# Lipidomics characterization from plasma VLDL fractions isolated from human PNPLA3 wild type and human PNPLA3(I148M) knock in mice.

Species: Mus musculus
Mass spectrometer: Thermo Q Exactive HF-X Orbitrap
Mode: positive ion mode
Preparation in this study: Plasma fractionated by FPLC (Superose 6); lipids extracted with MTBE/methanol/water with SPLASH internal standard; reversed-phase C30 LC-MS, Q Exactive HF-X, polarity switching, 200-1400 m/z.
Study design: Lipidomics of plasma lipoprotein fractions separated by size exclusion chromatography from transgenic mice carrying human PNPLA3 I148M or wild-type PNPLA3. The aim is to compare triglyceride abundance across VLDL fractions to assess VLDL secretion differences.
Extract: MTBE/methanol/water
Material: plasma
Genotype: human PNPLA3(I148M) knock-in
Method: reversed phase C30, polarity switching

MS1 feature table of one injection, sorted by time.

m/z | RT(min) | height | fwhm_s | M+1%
251.4587 | 14.51 | 1.3e5 | 8 | -
836.6160 | 14.51 | 1.2e5 | 16 | -
1003.8417 | 14.52 | 4.7e5 | 12 | 73
226.1298 | 14.52 | 2.0e5 | 72 | -
245.9713 | 14.52 | 1.8e5 | 7 | -
1113.9674 | 14.52 | 1.6e5 | 6 | -
227.2117 | 14.52 | 1.2e5 | 30 | -
673.5297 | 14.52 | 1.1e5 | 11 | -
241.1547 | 14.52 | 9.4e4 | 5 | -
1068.9428 | 14.54 | 4.4e5 | 10 | 67
1158.0113 | 14.54 | 2.8e5 | 7 | 72
245.9632 | 14.54 | 2.7e5 | 9 | 37
246.2141 | 14.54 | 1.8e5 | 8 | -
1053.9285 | 14.54 | 1.8e5 | 5 | -
246.2220 | 14.54 | 1.4e5 | 7 | -
270.1557 | 14.54 | 1.0e5 | 7 | -
364.3052 | 14.54 | 1.0e5 | 10 | -
293.1969 | 14.54 | 9.9e4 | 17 | -
251.4665 | 14.54 | 9.5e4 | 6 | -
1041.9295 | 14.55 | 3.2e5 | 8 | -
998.8872 | 14.55 | 2.9e5 | 9 | 54
1067.9444 | 14.55 | 2.6e5 | 8 | -
420.3320 | 14.55 | 1.8e5 | 46 | -
421.3519 | 14.55 | 1.7e5 | 25 | -
1096.9709 | 14.55 | 1.7e5 | 7 | -
665.5996 | 14.55 | 1.6e5 | 11 | -
962.8952 | 14.55 | 1.6e5 | 6 | -
637.6247 | 14.55 | 1.3e5 | 80 | -
246.1205 | 14.55 | 1.3e5 | 5 | -
218.1079 | 14.55 | 1.1e5 | 4 | -
747.5235 | 14.55 | 1.1e5 | 11 | -
339.0514 | 14.55 | 1.1e5 | 11 | -
667.6625 | 14.55 | 9.4e4 | 12 | -
432.2379 | 14.55 | 9.4e4 | 17 | -
1051.9708 | 14.57 | 2.1e5 | 9 | -
1007.9390 | 14.57 | 1.9e5 | 8 | 68
1022.9603 | 14.57 | 1.8e5 | 7 | -
267.1569 | 14.57 | 1.4e5 | 84 | -
430.3641 | 14.57 | 1.2e5 | 32 | -
266.2227 | 14.57 | 1.1e5 | 27 | -
252.1811 | 14.58 | 1.6e5 | 358 | -
1048.9733 | 14.58 | 1.5e5 | 5 | -
235.1915 | 14.58 | 1.3e5 | 66 | -
679.6351 | 14.58 | 1.2e5 | 104 | -
241.0956 | 14.58 | 1.2e5 | 51 | -
335.2554 | 14.58 | 9.5e4 | 27 | -
295.2242 | 14.60 | 1.4e5 | 91 | -
321.2642 | 14.60 | 1.2e5 | 18 | -
212.1757 | 14.60 | 1.2e5 | 13 | -
207.1492 | 14.60 | 1.1e5 | 17 | -
755.6206 | 14.60 | 1.0e5 | 4 | -
239.0801 | 14.60 | 9.8e4 | 12 | -
790.5893 | 14.61 | 1.5e5 | 219 | -
381.3404 | 14.61 | 1.2e5 | 20 | -
233.1536 | 14.61 | 1.2e5 | 72 | -
429.3188 | 14.61 | 1.2e5 | 16 | -
372.2800 | 14.61 | 1.1e5 | 14 | -
808.5835 | 14.64 | 1.9e5 | 12 | -
216.1456 | 14.64 | 1.1e5 | 6 | -
405.1255 | 14.64 | 1.0e5 | 14 | -
263.1865 | 14.67 | 1.3e5 | 26 | -
768.5542 | 14.68 | 2.1e5 | 7 | 58
414.2699 | 14.68 | 1.3e5 | 21 | -
343.2457 | 14.68 | 1.1e5 | 8 | -
364.3055 | 14.68 | 1.0e5 | 19 | -
248.0454 | 14.71 | 1.3e5 | 37 | -
223.0700 | 14.71 | 1.1e5 | 38 | -
605.5984 | 14.71 | 9.8e4 | 6 | -
560.5251 | 14.73 | 2.0e5 | 17 | -
494.4763 | 14.73 | 1.2e5 | 19 | -
302.2337 | 14.73 | 1.0e5 | 40 | -
372.2803 | 14.74 | 1.2e5 | 16 | -
233.1536 | 14.74 | 1.0e5 | 5 | -
246.1204 | 14.74 | 1.0e5 | 14 | -
208.1332 | 14.74 | 1.0e5 | 14 | -
212.1758 | 14.74 | 1.0e5 | 19 | -
647.5588 | 14.76 | 3.1e5 | 11 | 41
565.4806 | 14.76 | 1.3e5 | 9 | -
744.6739 | 14.76 | 9.8e4 | 6 | -
287.1827 | 14.76 | 9.6e4 | 8 | -
341.2298 | 14.77 | 9.4e4 | 9 | -
684.5575 | 14.79 | 1.7e5 | 6 | -
625.5771 | 14.80 | 1.8e5 | 10 | -
476.3069 | 14.80 | 1.2e5 | 18 | -
256.0868 | 14.82 | 1.1e5 | 9 | -
373.1832 | 14.82 | 1.0e5 | 4 | -
546.2854 | 14.82 | 1.0e5 | 20 | -
283.1875 | 14.83 | 1.6e5 | 285 | -
327.2016 | 14.83 | 1.1e5 | 6 | -
689.6436 | 14.83 | 9.9e4 | 21 | -
551.2407 | 14.85 | 9.4e4 | 9 | -
333.2397 | 14.87 | 1.2e5 | 25 | -
645.4986 | 14.87 | 9.6e4 | 19 | -
210.0985 | 14.89 | 9.6e4 | 16 | -
744.5541 | 14.92 | 2.7e5 | 11 | 42
217.1196 | 14.92 | 1.0e5 | 9 | -
271.1879 | 14.92 | 1.0e5 | 19 | -
214.1802 | 14.95 | 1.3e5 | 232 | -
302.3053 | 14.95 | 1.1e5 | 59 | -
430.3644 | 14.96 | 1.2e5 | 11 | -
